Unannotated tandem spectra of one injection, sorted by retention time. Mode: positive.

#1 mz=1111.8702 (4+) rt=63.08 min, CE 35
mass_to_charge = [582.832, 591.782, 639.341, 648.391, 704.757, 859.467, 1012.722, 1067.249, 1094.479, 1363.628, 1408.636, 1518.401, 1574.805, 1631.450]
I = [66, 46, 82, 200, 158, 69, 98, 62, 47, 155, 84, 1000, 95, 46]

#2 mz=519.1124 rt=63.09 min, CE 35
mass_to_charge = [271.037, 433.120, 475.155]
I = [1000, 236, 43]

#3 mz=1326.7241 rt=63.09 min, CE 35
mass_to_charge = [624.127, 743.136, 771.076, 994.410, 1026.167, 1036.159, 1067.235, 1118.740, 1201.637, 1214.803, 1220.406, 1238.341, 1239.734, 1266.302]
I = [469, 337, 1000, 271, 380, 834, 454, 609, 704, 479, 506, 272, 297, 600]

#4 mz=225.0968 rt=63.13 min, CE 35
mass_to_charge = [105.018, 122.940, 146.972, 164.966, 169.051, 179.050, 181.100, 183.012, 183.987, 188.948, 196.892, 206.957, 208.253, 209.014]
I = [79, 46, 81, 88, 45, 116, 52, 107, 215, 180, 73, 1000, 70, 317]

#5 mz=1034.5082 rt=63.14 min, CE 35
mass_to_charge = [707.409, 818.364, 836.247, 930.406, 980.311, 998.364, 1016.304]
I = [44, 41, 184, 33, 55, 1000, 813]

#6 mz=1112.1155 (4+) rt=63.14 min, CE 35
mass_to_charge = [591.840, 639.639, 648.259, 648.892, 695.980, 704.800, 705.731, 859.422, 1012.607, 1363.936, 1408.689, 1518.265, 1518.896, 1574.793]
I = [89, 35, 112, 78, 129, 369, 48, 88, 253, 294, 77, 1000, 731, 44]

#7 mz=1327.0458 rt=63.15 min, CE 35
mass_to_charge = [606.128, 624.121, 771.115, 1008.326, 1036.168, 1066.881, 1118.736, 1167.294, 1168.222, 1201.588, 1202.386, 1215.615, 1239.811, 1266.262]
I = [183, 369, 889, 214, 1000, 197, 392, 375, 245, 403, 448, 242, 257, 323]

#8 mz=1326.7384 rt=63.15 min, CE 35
mass_to_charge = [770.972, 1008.223, 1035.801, 1036.416, 1067.297, 1069.659, 1080.330, 1118.809, 1127.274, 1167.108, 1201.773, 1214.683, 1215.585, 1265.933]
I = [766, 479, 711, 548, 494, 335, 367, 700, 497, 407, 1000, 644, 437, 633]

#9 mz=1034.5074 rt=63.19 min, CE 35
mass_to_charge = [836.336, 869.258, 887.430, 930.306, 980.328, 997.749, 998.352, 1015.683, 1016.380]
I = [157, 37, 33, 40, 68, 57, 798, 82, 1000]

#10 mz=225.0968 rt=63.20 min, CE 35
mass_to_charge = [104.893, 137.133, 154.972, 165.021, 166.974, 179.107, 182.973, 183.888, 189.080, 197.061, 206.983, 208.184, 209.072, 210.981]
I = [71, 45, 62, 118, 45, 60, 93, 205, 185, 80, 1000, 128, 306, 48]

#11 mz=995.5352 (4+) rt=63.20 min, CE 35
mass_to_charge = [859.822, 908.922, 909.559, 913.731, 937.600, 975.402, 1069.771, 1080.893, 1118.922, 1130.004, 1130.943, 1156.992, 1215.357, 1370.163]
I = [496, 334, 310, 291, 307, 989, 644, 684, 148, 1000, 208, 162, 217, 514]

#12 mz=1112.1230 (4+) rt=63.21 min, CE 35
mass_to_charge = [591.775, 639.601, 648.271, 696.094, 704.903, 859.564, 1012.538, 1363.623, 1364.282, 1408.512, 1518.447, 1575.100]
I = [45, 51, 109, 81, 270, 40, 132, 80, 40, 95, 1000, 65]

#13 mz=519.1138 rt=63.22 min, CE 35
mass_to_charge = [271.062, 433.099, 475.075, 501.052]
I = [1000, 213, 37, 37]

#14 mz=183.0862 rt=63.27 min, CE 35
mass_to_charge = [68.953, 110.998, 129.042, 141.984, 146.978, 164.921]
I = [38, 32, 100, 46, 641, 1000]

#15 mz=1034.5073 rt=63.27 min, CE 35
mass_to_charge = [836.314, 998.392, 1016.250]
I = [87, 625, 1000]

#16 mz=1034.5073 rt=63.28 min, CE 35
mass_to_charge = [836.762, 855.182, 888.207, 931.369, 981.249, 999.307, 1016.869, 1017.490]
I = [36, 43, 51, 32, 54, 762, 348, 1000]

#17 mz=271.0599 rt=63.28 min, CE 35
mass_to_charge = [119.029, 121.028, 145.099, 152.913, 154.027, 185.130, 203.126, 211.105, 225.166, 229.098, 229.984, 235.034, 243.146, 253.017]
I = [96, 106, 127, 1000, 118, 55, 420, 115, 186, 306, 54, 51, 100, 799]

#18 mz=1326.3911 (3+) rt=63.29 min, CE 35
mass_to_charge = [1036.354, 1118.769, 1356.471, 1369.493, 1370.406, 1405.708, 1406.333, 1462.287, 1462.919, 1475.536, 1476.354, 1604.238, 1617.322, 1618.137]
I = [110, 104, 479, 148, 110, 180, 143, 336, 283, 143, 114, 1000, 167, 177]

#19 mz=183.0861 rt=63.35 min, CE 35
mass_to_charge = [68.943, 111.055, 128.915, 141.946, 146.991, 164.943]
I = [35, 34, 108, 40, 625, 1000]

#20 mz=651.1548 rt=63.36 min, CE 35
mass_to_charge = [271.080, 433.117, 475.061, 519.162, 565.123]
I = [1000, 53, 35, 605, 58]

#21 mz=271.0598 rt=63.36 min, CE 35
mass_to_charge = [118.980, 120.863, 145.010, 152.895, 154.025, 197.105, 203.112, 211.217, 225.111, 229.032, 235.062, 242.999, 252.203, 253.106]
I = [107, 73, 65, 1000, 77, 47, 285, 61, 207, 308, 55, 87, 76, 549]

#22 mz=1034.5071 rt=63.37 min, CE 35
mass_to_charge = [836.782, 981.224, 999.333, 1016.631, 1017.371]
I = [35, 39, 481, 111, 1000]

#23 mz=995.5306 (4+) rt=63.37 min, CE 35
mass_to_charge = [726.783, 815.462, 909.187, 913.667, 975.150, 977.465, 1036.378, 1067.512, 1069.870, 1080.886, 1118.700, 1130.207, 1215.386, 1239.345]
I = [253, 251, 329, 322, 990, 385, 260, 359, 722, 1000, 449, 411, 734, 238]

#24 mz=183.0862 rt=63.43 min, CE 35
mass_to_charge = [68.960, 128.946, 141.945, 146.979, 164.946]
I = [36, 110, 43, 615, 1000]

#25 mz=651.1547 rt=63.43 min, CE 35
mass_to_charge = [271.047, 433.117, 475.130, 519.098, 565.066]
I = [1000, 65, 33, 632, 50]

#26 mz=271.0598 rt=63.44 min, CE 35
mass_to_charge = [118.997, 121.084, 145.071, 152.974, 153.881, 162.959, 203.042, 211.166, 225.110, 229.064, 230.006, 243.170, 252.226, 253.175]
I = [96, 54, 197, 1000, 56, 65, 300, 81, 164, 265, 98, 59, 115, 538]

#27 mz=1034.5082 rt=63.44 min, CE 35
mass_to_charge = [836.715, 837.542, 998.867, 999.540, 1016.687, 1017.418]
I = [46, 37, 292, 448, 322, 1000]

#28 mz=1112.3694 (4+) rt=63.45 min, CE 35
mass_to_charge = [591.867, 648.409, 695.810, 696.557, 704.967, 859.526, 1012.653, 1013.311, 1363.912, 1408.776, 1409.799, 1518.181, 1518.844, 1575.184]
I = [56, 171, 48, 34, 289, 62, 115, 72, 159, 96, 34, 166, 1000, 78]

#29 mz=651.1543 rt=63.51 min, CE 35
mass_to_charge = [271.032, 433.144, 475.207, 519.041, 565.078]
I = [1000, 57, 31, 615, 52]

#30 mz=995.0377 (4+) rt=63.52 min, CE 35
mass_to_charge = [433.286, 769.997, 832.935, 859.817, 908.931, 909.568, 975.453, 1067.034, 1069.742, 1080.694, 1118.900, 1130.263, 1201.559, 1215.350]
I = [233, 261, 307, 279, 249, 254, 1000, 429, 743, 927, 670, 604, 437, 648]

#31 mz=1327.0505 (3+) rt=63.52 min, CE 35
mass_to_charge = [1036.174, 1356.164, 1356.836, 1369.600, 1370.536, 1405.752, 1406.421, 1419.539, 1462.346, 1462.980, 1475.990, 1604.202, 1617.336, 1618.191]
I = [141, 282, 377, 186, 130, 175, 126, 116, 451, 281, 227, 1000, 212, 178]

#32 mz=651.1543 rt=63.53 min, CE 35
mass_to_charge = [271.058, 272.080, 433.061, 434.145, 476.134, 519.189, 520.158, 565.566, 566.268, 634.213]
I = [1000, 980, 43, 77, 60, 313, 936, 37, 68, 55]

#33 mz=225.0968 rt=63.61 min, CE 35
mass_to_charge = [104.942, 132.932, 146.995, 151.117, 164.986, 179.059, 180.937, 182.998, 183.909, 189.114, 197.194, 206.979, 208.003, 209.058]
I = [48, 40, 68, 37, 78, 107, 65, 88, 231, 155, 90, 1000, 137, 267]

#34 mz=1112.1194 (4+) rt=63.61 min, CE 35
mass_to_charge = [535.243, 639.382, 648.354, 696.252, 704.782, 859.579, 1012.662, 1363.756, 1364.374, 1408.766, 1486.509, 1518.524, 1575.204]
I = [36, 31, 96, 38, 278, 64, 127, 33, 78, 107, 41, 1000, 47]

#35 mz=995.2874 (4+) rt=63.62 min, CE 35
mass_to_charge = [774.355, 832.806, 908.925, 937.435, 946.684, 975.280, 977.390, 1069.658, 1080.547, 1129.984, 1186.470, 1214.389, 1215.075, 1369.586]
I = [174, 191, 556, 192, 478, 224, 192, 284, 517, 1000, 297, 471, 236, 271]

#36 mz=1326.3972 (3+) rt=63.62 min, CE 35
mass_to_charge = [771.041, 1356.349, 1369.628, 1370.486, 1405.774, 1406.399, 1419.381, 1462.275, 1462.962, 1475.185, 1475.937, 1603.917, 1617.375, 1618.079]
I = [143, 527, 374, 158, 231, 136, 282, 521, 144, 185, 324, 1000, 349, 210]

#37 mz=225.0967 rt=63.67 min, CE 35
mass_to_charge = [105.009, 137.144, 147.093, 164.829, 179.160, 183.129, 183.972, 189.091, 192.940, 197.090, 206.970, 208.080, 209.070, 210.945]
I = [60, 59, 87, 125, 101, 120, 258, 119, 49, 107, 1000, 122, 301, 39]

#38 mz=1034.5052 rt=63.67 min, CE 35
mass_to_charge = [836.459, 869.382, 930.341, 997.745, 998.357, 1013.213, 1016.357]
I = [63, 31, 80, 52, 604, 39, 1000]

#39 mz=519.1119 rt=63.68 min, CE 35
mass_to_charge = [271.015, 433.142, 475.166, 501.227]
I = [1000, 217, 40, 35]

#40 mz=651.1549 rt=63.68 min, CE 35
mass_to_charge = [271.073, 272.071, 433.244, 434.111, 476.132, 519.059, 520.134, 566.156, 634.118]
I = [1000, 865, 64, 69, 44, 287, 935, 118, 38]

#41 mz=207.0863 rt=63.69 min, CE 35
mass_to_charge = [68.934, 82.979, 88.997, 110.967, 128.832, 133.052, 145.117, 151.034, 161.052, 175.040, 176.020, 177.041, 179.056, 188.998]
I = [59, 42, 117, 105, 354, 272, 203, 630, 35, 31, 133, 41, 50, 1000]

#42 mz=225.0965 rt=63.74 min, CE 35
mass_to_charge = [104.860, 122.991, 137.083, 146.876, 165.042, 168.981, 179.057, 183.206, 183.952, 189.094, 197.119, 207.004, 208.085, 209.113]
I = [62, 75, 61, 86, 104, 46, 72, 126, 202, 172, 146, 1000, 153, 312]

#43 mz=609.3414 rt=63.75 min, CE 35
mass_to_charge = [271.139, 272.058, 273.187, 345.379, 437.361, 447.288, 477.199, 511.334, 549.403, 563.498, 574.123, 579.443, 590.780, 591.971]
I = [385, 442, 525, 230, 302, 310, 292, 1000, 291, 196, 242, 224, 505, 346]

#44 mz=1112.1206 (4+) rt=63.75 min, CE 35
mass_to_charge = [591.978, 648.354, 695.851, 704.982, 1012.720, 1050.540, 1088.171, 1187.486, 1363.841, 1408.686, 1486.262, 1518.316, 1519.026, 1574.875]
I = [78, 97, 72, 275, 209, 43, 40, 40, 99, 109, 46, 1000, 511, 72]

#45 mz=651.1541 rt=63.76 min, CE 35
mass_to_charge = [271.113, 272.151, 404.204, 434.156, 476.149, 519.082, 520.140, 566.090, 633.827]
I = [1000, 946, 31, 63, 41, 301, 893, 118, 54]

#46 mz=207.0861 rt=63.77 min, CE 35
mass_to_charge = [68.983, 88.995, 110.974, 128.944, 133.036, 145.057, 146.913, 151.095, 175.083, 176.053, 179.021, 188.975, 191.063]
I = [54, 112, 63, 298, 250, 154, 207, 528, 36, 94, 31, 1000, 39]

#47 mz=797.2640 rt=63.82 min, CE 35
mass_to_charge = [271.083, 313.110, 359.077, 519.017, 647.281, 665.201]
I = [1000, 89, 35, 39, 109, 341]

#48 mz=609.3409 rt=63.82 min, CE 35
mass_to_charge = [271.069, 271.934, 273.029, 291.013, 315.025, 387.102, 475.181, 477.040, 511.522, 529.541, 541.614, 565.475, 591.003, 591.704]
I = [1000, 330, 289, 122, 170, 262, 361, 520, 610, 548, 175, 202, 552, 278]

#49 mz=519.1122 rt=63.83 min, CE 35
mass_to_charge = [271.039, 433.133]
I = [1000, 234]

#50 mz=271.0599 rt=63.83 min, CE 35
mass_to_charge = [118.967, 121.032, 145.164, 152.966, 163.087, 202.983, 211.127, 225.073, 229.085, 235.067, 242.990, 252.192, 253.190, 254.183]
I = [82, 88, 111, 910, 128, 525, 111, 189, 354, 90, 195, 176, 1000, 84]

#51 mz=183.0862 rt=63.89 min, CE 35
mass_to_charge = [68.890, 129.033, 141.944, 146.960, 164.942]
I = [36, 106, 42, 610, 1000]

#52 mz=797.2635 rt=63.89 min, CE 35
mass_to_charge = [271.025, 313.145, 359.101, 629.172, 647.244, 664.606, 665.260]
I = [1000, 114, 30, 33, 124, 33, 361]

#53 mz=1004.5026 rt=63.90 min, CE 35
mass_to_charge = [308.103, 824.189, 857.355, 968.247, 986.223]
I = [109, 50, 32, 67, 1000]

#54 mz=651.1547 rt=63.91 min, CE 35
mass_to_charge = [271.028, 433.101, 475.148, 519.151, 565.117]
I = [1000, 49, 37, 636, 51]

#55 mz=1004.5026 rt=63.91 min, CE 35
mass_to_charge = [308.026, 825.435, 858.199, 950.306, 969.344, 986.660, 987.395]
I = [80, 48, 35, 45, 93, 113, 1000]

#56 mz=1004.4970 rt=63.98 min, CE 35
mass_to_charge = [308.243, 824.361, 857.194, 968.522, 986.258]
I = [52, 36, 44, 65, 1000]

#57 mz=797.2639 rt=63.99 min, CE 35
mass_to_charge = [271.054, 313.126, 359.112, 647.196, 665.179]
I = [1000, 88, 32, 132, 353]

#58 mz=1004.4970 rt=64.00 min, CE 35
mass_to_charge = [308.172, 825.395, 969.122, 987.213]
I = [35, 31, 67, 1000]

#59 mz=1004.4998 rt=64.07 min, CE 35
mass_to_charge = [308.124, 824.303, 842.234, 968.409, 986.178]
I = [79, 35, 68, 69, 1000]

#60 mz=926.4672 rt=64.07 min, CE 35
mass_to_charge = [643.443, 675.376, 746.386, 764.375, 788.436, 872.400, 890.450]
I = [61, 120, 83, 1000, 30, 37, 53]

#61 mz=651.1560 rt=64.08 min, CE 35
mass_to_charge = [271.069, 433.011, 519.050, 565.101]
I = [1000, 43, 570, 57]

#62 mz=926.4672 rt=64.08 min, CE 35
mass_to_charge = [644.405, 676.412, 747.386, 764.303, 765.379, 789.412, 873.494, 891.382]
I = [55, 114, 74, 157, 1000, 35, 55, 57]

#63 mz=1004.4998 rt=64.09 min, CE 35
mass_to_charge = [308.109, 309.127, 843.281, 950.689, 969.390, 970.924, 976.026, 987.256]
I = [49, 31, 98, 38, 46, 34, 35, 1000]

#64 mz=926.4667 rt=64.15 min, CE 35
mass_to_charge = [643.415, 675.377, 746.357, 764.336, 788.476, 872.408, 890.391]
I = [62, 120, 84, 1000, 33, 42, 54]

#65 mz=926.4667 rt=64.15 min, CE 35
mass_to_charge = [644.456, 675.501, 676.400, 747.390, 764.514, 765.349, 789.429, 873.337, 891.438]
I = [64, 47, 96, 85, 277, 1000, 32, 61, 70]

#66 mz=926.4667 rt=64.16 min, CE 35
mass_to_charge = [643.375, 645.464, 676.394, 677.362, 747.495, 748.485, 764.416, 765.809, 766.425, 790.557, 856.452, 874.571, 892.447, 910.359]
I = [35, 58, 32, 141, 30, 87, 96, 646, 1000, 39, 37, 68, 93, 31]

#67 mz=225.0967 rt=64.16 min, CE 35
mass_to_charge = [105.008, 146.965, 163.041, 164.996, 169.111, 179.206, 182.938, 183.947, 189.132, 197.253, 207.023, 208.246, 209.083]
I = [68, 66, 35, 129, 35, 135, 81, 262, 200, 56, 1000, 95, 264]

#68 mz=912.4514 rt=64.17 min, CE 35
mass_to_charge = [629.294, 661.291, 732.304, 750.357, 858.405, 876.367]
I = [51, 97, 82, 1000, 47, 55]

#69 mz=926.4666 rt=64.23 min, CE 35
mass_to_charge = [643.485, 675.369, 746.375, 764.334, 788.406, 872.469, 890.393]
I = [66, 115, 76, 1000, 38, 43, 59]

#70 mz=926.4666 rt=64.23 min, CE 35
mass_to_charge = [644.354, 675.519, 676.431, 747.391, 764.471, 765.353, 789.465, 873.365, 891.364]
I = [63, 34, 109, 75, 222, 1000, 38, 60, 59]

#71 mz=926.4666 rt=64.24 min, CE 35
mass_to_charge = [645.504, 676.505, 677.421, 748.371, 764.296, 765.467, 766.376, 790.492, 874.518, 892.307]
I = [34, 46, 91, 81, 86, 242, 1000, 33, 59, 72]

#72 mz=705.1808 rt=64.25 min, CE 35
mass_to_charge = [315.739, 316.359, 468.796, 487.384, 575.476, 595.177, 613.084, 634.746, 639.690, 659.260, 661.596, 686.691, 687.641, 696.104]
I = [548, 849, 840, 619, 616, 634, 662, 563, 947, 576, 493, 1000, 742, 759]

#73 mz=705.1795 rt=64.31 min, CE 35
mass_to_charge = [316.376, 429.237, 528.995, 534.437, 591.186, 614.286, 619.241, 648.577, 671.761, 682.131, 686.360, 687.193, 688.926, 691.103]
I = [354, 156, 158, 197, 155, 334, 252, 283, 147, 201, 421, 1000, 161, 346]

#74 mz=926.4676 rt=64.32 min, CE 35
mass_to_charge = [643.253, 645.479, 676.258, 677.388, 748.469, 764.391, 765.531, 766.375, 790.496, 874.410, 892.582]
I = [37, 49, 43, 99, 102, 91, 309, 1000, 32, 77, 57]

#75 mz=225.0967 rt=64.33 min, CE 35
mass_to_charge = [105.008, 147.015, 148.981, 164.963, 167.048, 169.175, 179.063, 182.932, 183.930, 189.030, 197.097, 207.058, 208.207, 209.106]
I = [87, 93, 62, 156, 55, 91, 156, 123, 336, 156, 93, 1000, 196, 314]

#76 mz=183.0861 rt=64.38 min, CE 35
mass_to_charge = [68.992, 111.042, 128.997, 141.937, 147.110, 164.980]
I = [38, 31, 118, 43, 616, 1000]

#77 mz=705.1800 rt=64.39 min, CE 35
mass_to_charge = [299.237, 437.122, 439.332, 465.219, 516.337, 541.179, 543.196, 572.159, 619.364, 628.753, 686.192, 687.160, 688.955, 695.730]
I = [375, 338, 282, 406, 290, 360, 319, 366, 396, 592, 583, 1000, 317, 788]

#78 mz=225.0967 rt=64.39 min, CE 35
mass_to_charge = [104.947, 109.085, 146.936, 165.038, 167.092, 169.060, 179.081, 183.114, 183.867, 189.130, 197.074, 206.988, 207.989, 209.066]
I = [70, 48, 106, 125, 62, 49, 133, 111, 225, 227, 79, 1000, 89, 310]

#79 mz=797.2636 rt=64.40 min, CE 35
mass_to_charge = [271.109, 313.109, 359.213, 621.110, 647.320, 665.182, 753.272]
I = [1000, 52, 38, 48, 79, 247, 39]

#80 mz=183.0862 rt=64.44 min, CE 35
mass_to_charge = [68.892, 111.008, 129.009, 141.969, 146.962, 164.919]
I = [39, 35, 102, 50, 621, 1000]

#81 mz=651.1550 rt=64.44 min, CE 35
mass_to_charge = [270.989, 433.113, 519.128, 565.148]
I = [1000, 56, 682, 56]

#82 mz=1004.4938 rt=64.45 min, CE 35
mass_to_charge = [308.078, 663.990, 824.071, 842.351, 975.081, 986.196, 986.882]
I = [30, 37, 39, 182, 63, 1000, 42]

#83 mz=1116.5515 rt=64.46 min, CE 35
mass_to_charge = [671.402, 703.451, 774.464, 792.346, 900.314, 918.399, 954.319, 1080.357]
I = [43, 72, 32, 583, 49, 85, 1000, 59]

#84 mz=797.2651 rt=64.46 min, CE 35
mass_to_charge = [271.057, 313.188, 359.221, 629.185, 647.268, 665.066, 753.135, 779.231]
I = [1000, 32, 34, 40, 43, 240, 68, 31]

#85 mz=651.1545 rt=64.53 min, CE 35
mass_to_charge = [271.011, 433.141, 475.131, 519.141, 565.091]
I = [1000, 42, 35, 628, 58]

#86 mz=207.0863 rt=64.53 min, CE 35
mass_to_charge = [68.990, 83.000, 88.978, 110.925, 128.930, 133.012, 145.040, 146.976, 148.935, 151.079, 176.110, 177.014, 179.052, 189.029]
I = [64, 40, 101, 71, 248, 276, 171, 188, 31, 397, 64, 38, 47, 1000]

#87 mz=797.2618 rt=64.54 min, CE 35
mass_to_charge = [271.150, 620.679, 621.321, 647.118, 665.078, 753.148]
I = [1000, 43, 39, 72, 323, 35]

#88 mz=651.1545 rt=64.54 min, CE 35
mass_to_charge = [271.069, 272.090, 434.157, 476.209, 519.155, 520.163, 566.046, 633.411]
I = [1000, 730, 44, 37, 314, 665, 67, 33]

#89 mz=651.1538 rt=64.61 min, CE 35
mass_to_charge = [271.062, 432.990, 475.155, 519.183, 565.248]
I = [1000, 38, 31, 655, 35]

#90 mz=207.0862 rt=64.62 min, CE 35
mass_to_charge = [68.988, 82.978, 88.923, 111.009, 128.958, 133.022, 144.978, 146.935, 151.040, 161.004, 164.913, 176.022, 179.086, 189.015]
I = [53, 41, 97, 84, 305, 270, 213, 200, 542, 37, 31, 78, 64, 1000]

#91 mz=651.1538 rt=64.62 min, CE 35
mass_to_charge = [271.082, 272.065, 434.146, 476.115, 502.103, 519.028, 520.057, 566.107, 634.263]
I = [924, 952, 50, 46, 35, 233, 1000, 101, 56]

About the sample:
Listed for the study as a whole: Petroselinum crispum, blank sample
Instrument: LTQ-FT (Thermo Fisher Scientific)
Sample: tissue: shoot; organism: Petroselinum crispum; treatment: greenhouse grown; cultivar: Paramount
Project: LC-MS analysis of parsley
